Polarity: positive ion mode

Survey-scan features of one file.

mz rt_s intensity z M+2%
111.987 321 1.6e1 - -
159.120 322 2.3e1 - -
149.137 322 3.5e1 - -
223.139 322 2.4e1 - -
838.248 323 2.2e1 - -
158.008 323 1.6e1 - -
868.296 324 1.5e1 - -
141.961 325 5.0e1 - -
102.096 325 1.8e1 - -
495.138 325 1.4e1 - -
867.280 325 1.9e1 - -
155.001 325 1.6e1 - -
775.211 326 4.9e1 - -
521.244 326 3.0e1 - -
186.963 326 3.0e1 - -
128.955 327 4.9e1 - -
110.020 327 1.4e1 - -
721.254 328 2.1e1 - -
112.017 328 2.1e1 - -
111.983 328 1.8e1 - -
158.011 328 1.8e1 - -
392.264 329 4.6e1 - -
283.160 329 4.4e1 - -
437.162 329 2.1e1 - -
509.146 330 3.3e1 - -
186.959 330 2.9e1 - -
829.219 331 2.9e1 - -
269.186 331 2.2e1 - -
114.972 331 1.4e1 - -
714.217 331 5.6e1 - -
759.217 331 4.6e1 - -
821.283 331 1.7e1 - -
685.172 331 1.6e1 - -
514.155 332 3.7e1 - -
115.969 332 1.7e1 - -
671.212 332 6.0e1 - -
680.223 332 2.2e1 - -
775.197 332 1.5e1 - -
130.969 333 5.0e1 - -
557.168 333 2.9e1 - -
835.283 333 6.2e1 1 -
715.199 333 6.1e1 1 -
716.195 333 2.7e1 - -
112.021 333 1.9e1 - -
102.095 335 1.8e1 - -
158.009 336 1.5e1 - -
497.216 336 4.7e1 - -
111.984 336 1.9e1 - -
745.207 338 2.5e1 - -
115.968 339 1.4e1 - -
771.248 339 6.3e1 - -
141.964 339 5.2e1 - -
997.330 339 2.0e1 - -
130.971 340 5.1e1 - -
787.238 340 2.7e1 - -
177.054 340 1.4e1 - -
743.256 340 2.6e1 - -
569.183 341 3.0e1 - -
741.210 342 4.4e1 - -
494.143 342 2.0e1 - -
110.020 342 1.8e1 - -
580.144 343 3.4e1 - -
285.178 344 4.1e1 - -
774.273 344 3.1e1 - -
677.388 344 1.9e1 - -
772.227 345 6.5e1 - -
285.171 345 2.2e1 - -
1212.326 346 1.8e1 - -
330.076 348 3.6e1 - -
271.196 348 3.0e1 - -
659.172 348 2.5e1 - -
111.986 348 1.6e1 - -
1210.103 349 2.1e1 - -
719.228 350 3.1e1 - -
112.017 350 2.5e1 - -
1213.721 350 2.6e1 - -
102.092 351 1.6e1 - -
113.966 352 6.6e1 - -
141.961 352 6.0e1 - -
227.027 352 3.4e1 - -
1548.388 352 2.7e1 - -
775.224 353 5.0e1 - -
776.216 353 2.6e1 - -
139.041 354 6.7e1 - -
237.957 354 6.1e1 - -
329.992 354 5.7e1 - -
111.985 354 2.0e1 - -
121.030 354 3.7e1 - -
831.262 354 3.0e1 - -
1469.350 355 5.3e1 - -
341.144 355 5.6e1 - -
689.227 356 4.2e1 - -
359.147 356 1.9e1 - -
102.090 356 1.6e1 - -
311.133 356 4.4e1 - -
717.220 356 2.1e1 - -
801.232 356 1.9e1 - -
493.148 356 1.8e1 - -
791.255 357 1.6e1 - -
154.999 359 1.7e1 - -
193.126 360 3.5e1 - -
282.058 360 2.6e1 - -
570.350 360 2.1e1 - -
186.961 360 3.4e1 - -
469.121 362 6.7e1 - -
775.225 363 5.5e1 - -
631.181 363 5.3e1 - -
433.250 363 2.8e1 - -
557.174 364 2.7e1 - -
527.172 365 3.1e1 - -
186.961 365 3.0e1 - -
112.020 365 2.3e1 - -
761.203 365 3.9e1 1 -
353.093 365 3.4e1 - -
672.223 365 2.1e1 - -
331.089 366 4.4e1 - -
1048.471 366 2.2e1 - -
692.234 366 1.4e1 - -
629.142 367 6.3e1 - -
130.968 367 5.9e1 - -
115.971 368 2.1e1 - -
112.963 368 1.4e1 - -
102.094 368 1.8e1 - -
817.233 368 1.7e1 - -
114.976 368 1.5e1 - -
325.111 369 2.4e1 - -
865.262 369 1.4e1 - -
779.256 369 1.6e1 - -
211.135 370 2.5e1 - -
141.963 370 6.9e1 - -
186.960 371 3.4e1 - -
1704.907 371 1.4e1 - -
478.158 372 3.1e1 - -
442.279 372 2.9e1 - -
159.970 372 1.5e1 - -
659.220 373 2.7e1 - -
824.355 373 2.5e1 - -
557.173 373 7.1e1 1 -
509.157 376 3.5e1 - -
287.065 376 2.1e1 - -
111.986 376 2.2e1 - -
155.001 377 2.5e1 - -
169.981 377 1.6e1 - -
481.324 378 6.4e1 - -
399.214 378 3.8e1 - -
714.307 378 3.7e1 - -
179.147 379 6.5e1 - -
141.961 379 6.1e1 - -
301.258 379 4.3e1 - -
161.131 379 3.0e1 - -
643.385 379 2.1e1 - -
669.195 380 6.7e1 - -
182.986 381 1.7e1 - -
457.120 382 3.5e1 - -
100.510 382 1.9e1 - -
177.057 383 3.6e1 - -
810.294 383 4.3e1 - -
824.315 383 4.1e1 - -
817.201 383 3.5e1 - -
605.315 383 1.5e1 - -
556.168 384 5.8e1 - -
255.216 384 4.9e1 - -
778.241 384 4.8e1 - -
764.244 384 4.5e1 - -
186.962 384 3.5e1 - -
979.311 384 1.6e1 - -
130.970 386 5.6e1 - -
730.212 386 2.0e1 - -
166.090 387 2.5e1 - -
195.138 388 1.4e1 - -
405.118 388 3.3e1 - -
169.981 388 1.6e1 - -
186.958 389 3.3e1 - -
154.998 390 2.4e1 - -
597.297 391 1.9e1 - -
102.093 391 1.7e1 - -
775.248 391 1.5e1 - -
110.019 391 1.5e1 - -
128.955 392 5.9e1 - -
158.008 393 1.8e1 - -
110.016 393 2.1e1 - -
315.241 395 5.4e1 - -
549.313 396 7.6e1 - -
800.298 396 3.2e1 - -
154.996 396 2.1e1 - -
513.313 396 1.9e1 - -
315.236 397 4.4e1 - -
567.327 397 3.6e1 - -
271.210 397 2.8e1 - -
115.974 397 1.7e1 - -
169.977 397 1.6e1 - -
158.007 397 1.6e1 - -
159.966 398 1.5e1 - -
156.972 398 1.4e1 - -
271.217 399 2.2e1 - -
110.017 400 1.9e1 - -
115.967 402 2.1e1 - -
112.018 402 4.1e1 - -
171.996 402 1.4e1 - -
113.967 403 7.1e1 - -
